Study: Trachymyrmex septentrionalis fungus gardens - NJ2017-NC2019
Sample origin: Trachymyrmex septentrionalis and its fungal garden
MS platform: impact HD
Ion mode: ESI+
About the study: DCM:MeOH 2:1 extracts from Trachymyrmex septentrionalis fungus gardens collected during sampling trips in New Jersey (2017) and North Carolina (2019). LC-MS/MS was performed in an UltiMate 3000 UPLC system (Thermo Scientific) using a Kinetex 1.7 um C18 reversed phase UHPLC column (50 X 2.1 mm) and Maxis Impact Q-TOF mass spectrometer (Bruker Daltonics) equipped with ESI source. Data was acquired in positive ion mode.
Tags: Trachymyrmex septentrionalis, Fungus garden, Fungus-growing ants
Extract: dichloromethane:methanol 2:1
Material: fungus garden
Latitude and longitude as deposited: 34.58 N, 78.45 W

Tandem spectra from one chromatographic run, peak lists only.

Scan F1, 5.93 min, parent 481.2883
355.2148:46 356.2176:11 357.2179:2 373.2235:2 479.3107:3 481.2881:100

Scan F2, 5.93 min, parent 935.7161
147.0866:3 355.2151:4 477.3380:3 479.3463:78 480.3492:32 481.2883:100 481.3547:8 482.2914:30 483.2868:3 497.3560:7

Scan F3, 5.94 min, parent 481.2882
355.2149:51 356.2184:10 357.2212:2 373.2253:2 479.3148:4 481.2885:100

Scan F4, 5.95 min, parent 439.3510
135.0888:18 147.0904:20 149.1063:19 163.1236:17 189.1415:34 191.1580:59 203.1588:100 204.1615:17 205.1746:28 249.1694:18

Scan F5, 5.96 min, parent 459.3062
107.0532:37 121.0711:46 135.0887:41 149.1057:96 163.1236:75 189.1412:57 191.1576:46 203.1577:47 315.2188:61 411.3566:100

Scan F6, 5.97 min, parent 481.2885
168.0404:1 355.2151:45 356.2180:12 357.2206:2 373.2230:2 479.3116:2 479.3420:3 481.2878:100

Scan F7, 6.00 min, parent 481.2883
140.0434:3 168.0407:4 355.2151:66 356.2150:14 357.2296:2 478.3339:11 479.2738:5 479.3009:7 479.3401:12 481.2882:100

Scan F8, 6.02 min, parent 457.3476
121.0719:5 149.1044:10 175.1257:5 315.2198:6 421.3392:12 422.3386:7 437.3349:12 438.3400:7 455.3466:88 457.3440:100

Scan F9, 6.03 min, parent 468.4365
102.0581:10 123.0879:7 311.2825:73 312.2862:19 328.3095:17 368.3433:100 369.3477:30 370.3525:5 465.3314:5 468.4366:54

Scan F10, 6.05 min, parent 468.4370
102.0577:15 123.0864:5 311.2827:68 312.2855:18 328.3100:10 329.3130:4 368.3429:100 369.3476:33 465.3264:3 468.4362:49

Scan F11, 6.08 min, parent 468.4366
81.0333:4 102.0580:11 123.0863:6 311.2821:68 312.2892:13 328.3100:20 368.3438:100 369.3468:24 453.3330:7 468.4355:70

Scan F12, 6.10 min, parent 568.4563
81.0329:3 102.0590:8 123.0865:17 311.2831:34 312.2880:7 328.3097:4 368.3426:100 369.3478:25 394.3593:7 568.4544:26

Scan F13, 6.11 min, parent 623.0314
331.9424:11 393.9629:22 413.9705:14 415.9667:13 455.9821:22 475.9897:21 477.9850:37 540.0041:98 558.0150:32 623.0319:100

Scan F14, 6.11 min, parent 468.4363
102.0587:12 123.0879:6 311.2827:89 312.2851:12 328.3091:17 329.3150:6 368.3437:100 369.3470:35 370.3518:6 468.4371:61

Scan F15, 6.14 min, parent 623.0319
331.9420:11 393.9637:18 413.9697:12 415.9647:10 455.9822:14 475.9897:17 477.9847:33 540.0038:79 558.0137:27 623.0313:100

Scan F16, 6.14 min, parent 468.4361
102.0575:11 121.0702:8 123.0897:5 311.2834:78 312.2856:24 328.3074:15 368.3441:100 369.3470:33 370.3470:6 468.4360:52

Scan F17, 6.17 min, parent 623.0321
331.9424:10 393.9634:20 413.9692:13 455.9825:16 475.9886:19 477.9847:33 540.0031:85 541.0068:9 558.0153:28 623.0316:100

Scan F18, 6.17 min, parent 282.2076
106.0328:2 134.0684:87 135.0725:10 170.0765:2 210.1089:10 211.1156:15 282.2078:100

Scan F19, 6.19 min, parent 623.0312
393.9617:20 413.9695:11 415.9655:12 455.9817:16 475.9888:21 477.9851:34 540.0034:90 541.0064:10 558.0143:27 623.0314:100

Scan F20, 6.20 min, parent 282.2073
106.0337:2 134.0682:78 135.0710:6 170.0714:2 210.1074:6 211.1155:15 212.1198:3 282.2073:100

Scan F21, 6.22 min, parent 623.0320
331.9438:10 393.9637:19 413.9690:11 415.9657:12 455.9823:16 475.9897:19 477.9860:36 540.0042:83 558.0137:26 623.0319:100

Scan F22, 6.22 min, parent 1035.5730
259.1533:32 489.2057:17 561.2658:19 694.3724:13 766.4249:17 969.5769:45 970.5827:33 1002.5749:66 1003.5769:47 1035.5724:100

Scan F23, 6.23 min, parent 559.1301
223.0448:7 225.0411:7 299.0475:6 300.0524:7 301.0493:5 355.0611:5 357.0609:9 358.0628:5 520.3030:6 559.1303:100

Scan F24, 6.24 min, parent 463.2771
131.0176:2 133.0737:1 135.0887:1 147.0900:1 355.2145:34 356.2188:10 357.2244:1 373.2272:2 461.3003:1 463.2766:100

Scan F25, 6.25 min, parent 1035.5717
259.1524:23 561.2645:20 693.3615:17 709.3564:15 969.5723:41 970.5809:28 1002.5732:66 1003.5690:37 1004.5759:18 1035.5701:100

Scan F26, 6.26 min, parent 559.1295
223.0449:14 225.0421:8 299.0457:5 300.0461:5 355.0585:6 357.0512:5 519.3120:7 520.3043:5 556.3705:6 559.1303:100

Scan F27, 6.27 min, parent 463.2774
95.0521:1 131.0184:1 159.0932:1 355.2145:38 356.2180:9 357.2195:1 373.2276:2 461.3064:1 463.2768:100

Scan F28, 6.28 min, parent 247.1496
105.0371:5 107.0281:12 124.0570:100 125.0601:7 148.0608:20 165.0869:6

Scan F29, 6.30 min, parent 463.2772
95.0510:1 131.0172:1 140.0430:1 145.0761:1 168.0413:1 355.2138:37 356.2173:8 357.2234:1 373.2254:1 463.2767:100

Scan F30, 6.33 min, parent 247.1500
65.9954:4 107.0259:6 124.0572:100 125.0589:11 148.0605:14 165.0892:7

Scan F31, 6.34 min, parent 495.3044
189.1402:4 215.1235:2 355.2155:22 356.2180:5 373.2296:2 451.3094:2 463.2824:2 493.3238:6 493.3813:5 495.3046:100

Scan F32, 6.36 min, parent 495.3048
163.0513:1 189.1423:1 240.2487:1 268.2837:1 355.2146:24 356.2192:7 493.2921:2 493.3274:2 493.3761:3 495.3046:100

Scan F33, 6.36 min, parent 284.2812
88.0412:8 93.0359:4 102.0589:11 134.0669:4 284.2812:100

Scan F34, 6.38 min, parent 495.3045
163.0482:1 191.1578:1 268.2844:1 355.2142:34 356.2178:11 463.2813:1 493.2837:2 493.3281:1 493.3816:4 495.3040:100

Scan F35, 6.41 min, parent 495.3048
163.0505:2 268.2845:1 291.1819:1 355.2155:32 356.2169:9 373.2265:2 437.3345:5 463.2758:1 493.3267:2 495.3041:100

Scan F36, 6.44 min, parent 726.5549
184.0506:28 245.2091:48 257.2109:58 259.1537:100 274.2385:84 275.2229:78 292.2530:28 528.4788:31 546.4875:48 547.4917:25

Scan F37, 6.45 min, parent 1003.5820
259.1540:38 694.3675:12 734.4360:11 937.5867:26 938.5909:22 939.5921:11 970.5842:75 971.5883:49 972.5927:12 1003.5814:100

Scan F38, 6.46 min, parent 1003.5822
259.1533:30 260.1575:13 515.2574:13 529.2742:17 734.4374:14 937.5880:37 938.5926:25 970.5836:79 971.5905:44 1003.5822:100

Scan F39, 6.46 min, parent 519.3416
459.3193:85 460.3221:29 461.3261:5 479.2646:4 517.3734:2 519.3416:100

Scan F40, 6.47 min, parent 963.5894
219.1552:25 237.0957:48 259.1534:86 260.1562:13 293.1611:32 379.2422:20 615.3523:13 671.4165:100 672.4200:45 963.5873:25

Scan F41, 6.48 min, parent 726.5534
184.0500:16 245.2101:10 257.2125:18 259.1548:100 260.1579:21 274.2387:22 275.2215:25 292.2537:14 528.4762:11 546.4858:17

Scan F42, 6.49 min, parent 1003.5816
259.1530:27 515.2591:13 529.2782:16 694.3694:17 937.5855:43 938.5903:26 970.5837:88 971.5859:45 972.5862:16 1003.5820:100

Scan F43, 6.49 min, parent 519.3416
459.3176:92 460.3221:28 461.3268:6 479.2581:2 517.3460:4 519.3412:100

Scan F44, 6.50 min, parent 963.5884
219.0827:16 219.1562:24 237.0932:53 259.1534:100 260.1589:23 293.1609:42 379.2393:20 671.4176:80 672.4202:40 963.5944:23

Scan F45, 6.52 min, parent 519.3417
459.3182:100 460.3210:36 461.3264:7 517.3473:5 517.3970:3 519.3414:100

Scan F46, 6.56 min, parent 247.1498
83.0234:10 107.0285:12 124.0571:100 125.0600:8 148.0619:23 165.0891:6 189.0925:5 230.1189:4

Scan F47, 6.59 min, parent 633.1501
223.0437:8 284.9957:5 286.9923:4 299.0505:5 301.0472:5 355.0555:5 356.0590:7 357.0576:16 630.4023:6 633.1497:100

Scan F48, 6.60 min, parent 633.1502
223.0467:7 299.0500:6 301.0439:9 355.0633:10 356.0623:8 357.0567:16 358.0587:7 361.0192:6 373.0892:6 633.1497:100

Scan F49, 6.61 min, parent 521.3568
135.0888:2 268.2785:2 461.3344:44 462.3376:14 463.3433:2 519.3019:3 519.3447:5 519.3933:5 519.4446:2 521.3580:100

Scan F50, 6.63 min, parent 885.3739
119.0554:51 441.3667:49 442.3699:22 649.2117:22 689.2459:31 767.2922:57 768.2982:29 807.3232:38 808.3284:20 885.3734:100

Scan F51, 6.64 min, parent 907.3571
441.3654:12 442.3680:4 575.2648:4 576.2656:3 606.2814:2 661.3007:2 903.5679:2 904.5701:4 905.5795:2 907.3578:100

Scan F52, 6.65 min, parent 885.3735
119.0552:67 441.3666:29 575.2643:21 649.2116:26 689.2458:34 767.2925:61 768.2976:30 807.3251:39 808.3295:27 885.3727:100

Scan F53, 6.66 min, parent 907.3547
547.2656:2 575.2674:5 576.2664:3 606.2938:3 661.3021:3 662.3075:2 903.5604:2 904.5759:3 905.5714:2 907.3549:100

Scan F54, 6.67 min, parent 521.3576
121.0736:2 268.2835:4 293.1183:2 296.3175:5 461.3342:18 462.3391:8 518.3506:4 518.3890:3 519.3508:8 521.3576:100

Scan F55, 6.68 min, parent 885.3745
119.0545:58 439.3530:25 515.2435:33 575.2640:100 576.2660:37 689.2434:32 767.2914:57 807.3238:36 808.3271:21 885.3746:95

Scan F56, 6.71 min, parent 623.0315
331.9417:10 393.9631:17 413.9707:10 415.9665:10 455.9816:14 475.9894:18 477.9850:29 540.0043:79 558.0143:26 623.0319:100

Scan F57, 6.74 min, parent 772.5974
257.2110:32 274.2389:31 275.2227:65 292.2502:60 300.2769:100 301.2798:22 574.5177:56 575.5215:24 592.5267:38 593.5311:20

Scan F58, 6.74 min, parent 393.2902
69.0309:2 83.0500:3 123.0867:2 133.0730:2 148.9969:100 150.0016:7 167.0096:5 281.1626:5 391.2938:5 393.2896:55

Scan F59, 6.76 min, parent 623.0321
331.9427:11 393.9627:22 413.9700:12 415.9651:13 455.9828:18 475.9894:22 477.9853:35 540.0035:93 558.0150:28 623.0317:100

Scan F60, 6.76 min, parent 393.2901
93.0353:4 95.0498:4 145.0728:5 148.9969:100 150.0020:7 157.0757:5 167.0069:4 281.1579:5 391.2951:12 393.2908:52
